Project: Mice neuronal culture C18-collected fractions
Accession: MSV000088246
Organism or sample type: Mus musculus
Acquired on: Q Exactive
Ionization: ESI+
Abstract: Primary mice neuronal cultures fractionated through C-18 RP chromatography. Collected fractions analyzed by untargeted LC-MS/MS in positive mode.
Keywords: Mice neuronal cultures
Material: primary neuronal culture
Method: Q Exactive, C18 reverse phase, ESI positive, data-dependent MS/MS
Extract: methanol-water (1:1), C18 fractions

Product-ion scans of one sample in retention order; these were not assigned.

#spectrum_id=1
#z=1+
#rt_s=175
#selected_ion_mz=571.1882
221.0954=1.00
112.0994=0.18
527.1990=0.17
239.1058=0.15
458.1411=0.15
440.1305=0.10
340.0993=0.07
392.1309=0.06
192.0561=0.05
409.1573=0.04

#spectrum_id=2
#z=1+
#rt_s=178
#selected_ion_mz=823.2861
309.1265=1.00
160.0426=0.72
174.0583=0.49
176.0705=0.39
338.1232=0.35
217.0641=0.33
497.1585=0.29
194.0811=0.28
128.0528=0.24
335.1058=0.21

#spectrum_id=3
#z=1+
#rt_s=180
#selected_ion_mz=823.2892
160.0426=1.00
309.1265=0.55
217.0640=0.46
174.0582=0.35
176.0705=0.34
335.1057=0.31
497.1586=0.29
194.0810=0.23
338.1230=0.23
515.1689=0.21

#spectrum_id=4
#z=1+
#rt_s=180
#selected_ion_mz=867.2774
160.0426=1.00
217.0641=0.40
176.0705=0.26
335.1058=0.24
309.1266=0.20
174.0582=0.19
497.1587=0.19
338.1232=0.17
194.0810=0.17
515.1691=0.16

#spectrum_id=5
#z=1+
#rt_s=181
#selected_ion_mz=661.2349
309.1265=1.00
174.0582=0.58
128.0527=0.30
160.0426=0.27
263.1211=0.14
353.1163=0.13
310.1297=0.10
177.1021=0.08
136.0756=0.06
146.0633=0.05

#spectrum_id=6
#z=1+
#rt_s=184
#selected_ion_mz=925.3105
573.2047=1.00
221.0954=0.83
239.1059=0.77
574.2077=0.15
414.1691=0.14
112.0994=0.12
296.1274=0.09
527.1993=0.05
192.0562=0.04
217.0643=0.03

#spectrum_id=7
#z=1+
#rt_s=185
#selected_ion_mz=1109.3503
595.1868=1.00
517.2091=0.44
261.0877=0.31
243.0773=0.17
596.1901=0.10
436.1412=0.09
551.1962=0.05
221.0955=0.05
518.2126=0.04
261.0750=0.04

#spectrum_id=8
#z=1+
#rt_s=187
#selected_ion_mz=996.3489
221.0954=1.00
239.1058=0.23
758.2523=0.22
996.3495=0.17
112.0994=0.15
481.1750=0.12
160.0425=0.06
192.0563=0.06
978.3354=0.05
465.1472=0.05

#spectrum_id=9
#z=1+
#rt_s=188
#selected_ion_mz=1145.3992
573.2046=1.00
221.0953=0.73
239.1058=0.72
414.1691=0.14
574.2073=0.12
112.0994=0.10
296.1272=0.08
192.0561=0.04
527.1990=0.04
217.0639=0.03

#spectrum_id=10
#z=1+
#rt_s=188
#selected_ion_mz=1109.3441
595.1865=1.00
261.0877=0.36
517.2086=0.30
221.0954=0.24
243.0773=0.23
573.2045=0.18
239.1059=0.17
596.1892=0.14
436.1493=0.12
574.2076=0.08

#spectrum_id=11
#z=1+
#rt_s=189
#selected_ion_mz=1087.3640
573.2045=1.00
221.0953=0.80
239.1058=0.75
414.1690=0.14
574.2073=0.14
112.0994=0.12
296.1272=0.09
217.0641=0.05
527.1987=0.05
192.0561=0.04

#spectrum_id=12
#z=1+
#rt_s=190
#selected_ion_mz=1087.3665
573.2047=1.00
221.0954=0.71
239.1059=0.65
414.1690=0.13
574.2077=0.12
112.0994=0.10
296.1273=0.08
217.0641=0.04
527.1990=0.04
192.0563=0.02

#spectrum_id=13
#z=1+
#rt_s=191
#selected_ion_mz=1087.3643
573.2046=1.00
221.0953=0.77
239.1059=0.72
414.1692=0.15
574.2077=0.15
112.0994=0.13
296.1273=0.09
217.0639=0.04
527.1990=0.04
192.0561=0.03

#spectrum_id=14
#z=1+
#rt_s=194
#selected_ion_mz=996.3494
221.0953=1.00
239.1058=0.26
112.0994=0.16
996.3500=0.09
527.1989=0.09
952.3607=0.07
758.2520=0.06
192.0560=0.05
714.2621=0.05
426.1688=0.05

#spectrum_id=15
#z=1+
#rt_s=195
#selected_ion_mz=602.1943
221.0954=1.00
239.1059=0.70
495.2271=0.51
139.1229=0.17
413.1615=0.15
403.1642=0.15
112.0994=0.12
263.1390=0.10
496.2303=0.09
332.1965=0.08

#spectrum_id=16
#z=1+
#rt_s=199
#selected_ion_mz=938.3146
221.0954=1.00
239.1058=0.57
112.0994=0.17
758.2520=0.11
160.0426=0.10
465.1470=0.10
333.1227=0.07
192.0560=0.07
222.0991=0.05
481.1744=0.05

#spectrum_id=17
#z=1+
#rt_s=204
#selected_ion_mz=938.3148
221.0954=1.00
239.1059=0.58
465.1471=0.17
112.0994=0.17
333.1224=0.09
220.0426=0.08
308.1273=0.07
758.2520=0.07
345.0901=0.06
443.1955=0.06

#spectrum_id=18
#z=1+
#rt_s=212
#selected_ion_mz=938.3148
221.0953=1.00
758.2516=0.54
239.1059=0.25
112.0994=0.16
759.2546=0.11
392.1305=0.07
220.0426=0.06
192.0560=0.05
345.0899=0.05
458.1408=0.04

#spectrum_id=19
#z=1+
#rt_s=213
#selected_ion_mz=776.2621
221.0954=1.00
239.1059=0.72
112.0994=0.21
465.1469=0.11
597.2034=0.10
333.1219=0.08
308.1279=0.07
192.0560=0.06
776.2636=0.06
443.1954=0.05

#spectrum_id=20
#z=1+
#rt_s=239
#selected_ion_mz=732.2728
221.0953=1.00
239.1058=0.58
112.0994=0.20
732.2731=0.15
308.1272=0.11
426.1685=0.10
494.1747=0.08
597.2042=0.07
197.0740=0.07
201.0691=0.05

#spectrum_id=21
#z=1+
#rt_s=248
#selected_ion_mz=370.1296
162.0385=1.00
219.0598=0.35
160.0427=0.28
116.0330=0.20
222.0383=0.18
161.0462=0.16
163.0416=0.13
337.1021=0.09
116.0705=0.08
176.0705=0.08

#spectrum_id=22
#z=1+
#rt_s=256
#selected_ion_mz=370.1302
162.0384=1.00
219.0596=0.32
160.0426=0.28
116.0329=0.21
222.0383=0.18
161.0461=0.17
163.0416=0.14
114.0371=0.09
116.0705=0.09
337.1021=0.07
